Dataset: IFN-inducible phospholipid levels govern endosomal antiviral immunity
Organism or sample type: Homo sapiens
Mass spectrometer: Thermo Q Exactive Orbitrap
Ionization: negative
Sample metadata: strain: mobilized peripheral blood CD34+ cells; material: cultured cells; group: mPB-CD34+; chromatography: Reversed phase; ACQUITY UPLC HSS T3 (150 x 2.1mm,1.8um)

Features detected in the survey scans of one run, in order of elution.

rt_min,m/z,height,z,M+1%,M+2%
9.95,635.307,1.1e4,-,-,-
9.95,494.214,9.5e3,-,-,-
9.95,202.940,8.0e3,-,-,-
9.95,571.385,7.7e3,-,-,-
9.95,230.987,6.5e3,-,-,-
9.95,489.346,5.3e3,-,-,-
9.95,164.895,4.6e3,-,-,-
9.95,296.224,4.3e3,-,-,-
9.96,533.138,5.3e3,-,-,-
9.96,524.096,4.8e3,-,-,-
9.98,333.281,2.4e4,-,-,-
9.98,580.214,1.0e4,-,-,-
9.98,160.072,6.7e3,-,-,-
9.98,183.114,5.9e3,-,-,-
9.98,235.980,5.8e3,-,-,-
9.98,722.455,5.5e3,-,-,-
9.98,180.859,5.1e3,-,-,-
9.98,241.073,4.9e3,-,-,-
9.99,172.106,7.3e3,-,-,-
9.99,237.872,6.0e3,-,-,-
9.99,193.927,5.4e3,-,-,-
10.01,765.587,8.8e3,-,-,-
10.01,255.248,8.5e3,-,-,-
10.01,325.152,7.4e3,-,-,-
10.01,223.029,6.7e3,-,-,-
10.01,842.631,6.7e3,-,-,-
10.01,561.308,6.3e3,-,-,-
10.01,208.940,5.8e3,-,-,-
10.01,198.942,5.4e3,-,-,-
10.02,834.531,6.2e3,-,-,-
10.02,808.516,5.5e3,-,-,-
10.04,475.177,1.2e4,-,-,-
10.04,811.533,7.9e3,-,-,-
10.04,691.540,7.8e3,-,-,-
10.04,358.996,5.7e3,-,-,-
10.06,761.520,8.3e3,-,-,-
10.06,420.325,6.2e3,-,-,-
10.06,385.173,5.6e3,-,-,-
10.07,395.267,1.8e4,-,-,-
10.07,527.397,1.4e4,-,-,-
10.07,753.566,7.2e3,-,-,-
10.09,697.492,1.7e4,-,-,-
10.09,859.629,9.1e3,-,-,-
10.09,289.947,7.4e3,-,-,-
10.09,288.949,6.4e3,-,-,-
10.09,295.139,5.8e3,-,-,-
10.09,615.542,5.7e3,-,-,-
10.09,307.266,5.1e3,-,-,-
10.09,156.990,4.5e3,-,-,-
10.10,812.548,1.3e4,-,-,-
10.10,838.561,6.5e3,-,-,-
10.10,423.163,4.8e3,-,-,-
10.11,453.306,7.1e3,-,-,-
10.11,172.994,6.6e3,-,-,-
10.13,383.355,2.5e4,-,-,-
10.13,831.635,7.5e3,-,-,-
10.13,1205.964,7.4e3,-,-,-
10.15,461.161,1.1e4,-,-,-
10.15,861.645,9.5e3,-,-,-
10.15,344.981,8.4e3,-,-,-
10.15,467.307,6.1e3,-,-,-
10.15,279.164,5.7e3,-,-,-
10.15,195.139,5.3e3,-,-,-
10.17,519.350,3.2e4,1,32,-
10.17,673.484,6.4e3,-,-,-
10.17,586.404,5.9e3,-,-,-
10.17,823.582,5.7e3,-,-,-
10.19,705.556,1.0e4,-,-,-
10.19,1465.972,1.0e4,-,-,-
10.19,750.546,8.3e3,-,-,-
10.19,209.005,7.9e3,-,-,-
10.19,559.356,5.4e3,-,-,-
10.21,493.366,1.5e4,-,-,-
10.21,821.611,7.0e3,-,-,-
10.21,204.925,6.3e3,-,-,-
10.21,269.177,6.3e3,-,-,-
10.24,257.926,9.4e3,-,-,-
10.24,224.933,8.7e3,-,-,-
10.24,255.223,6.5e3,-,-,-
10.24,161.936,6.1e3,-,-,-
10.24,422.081,5.9e3,-,-,-
10.26,585.400,1.5e4,-,-,-
10.26,843.678,1.5e4,-,-,-
10.26,818.630,1.3e4,-,-,-
10.26,914.614,7.8e3,-,-,-
10.26,201.941,6.4e3,-,-,-
10.26,229.181,5.1e3,-,-,-
10.28,828.661,3.3e4,-,-,-
10.28,803.566,7.2e3,-,-,-
10.28,211.919,6.6e3,-,-,-
10.28,639.433,5.9e3,-,-,-
10.30,1105.970,1.1e4,-,-,-
10.30,874.657,9.6e3,-,-,-
10.30,763.575,9.4e3,-,-,-
10.30,199.098,7.8e3,-,-,-
10.30,355.113,7.3e3,-,-,-
10.32,172.958,1.6e4,-,-,-
10.32,810.531,1.4e4,-,-,-
10.32,187.010,8.8e3,-,-,-
10.32,291.009,8.4e3,-,-,-
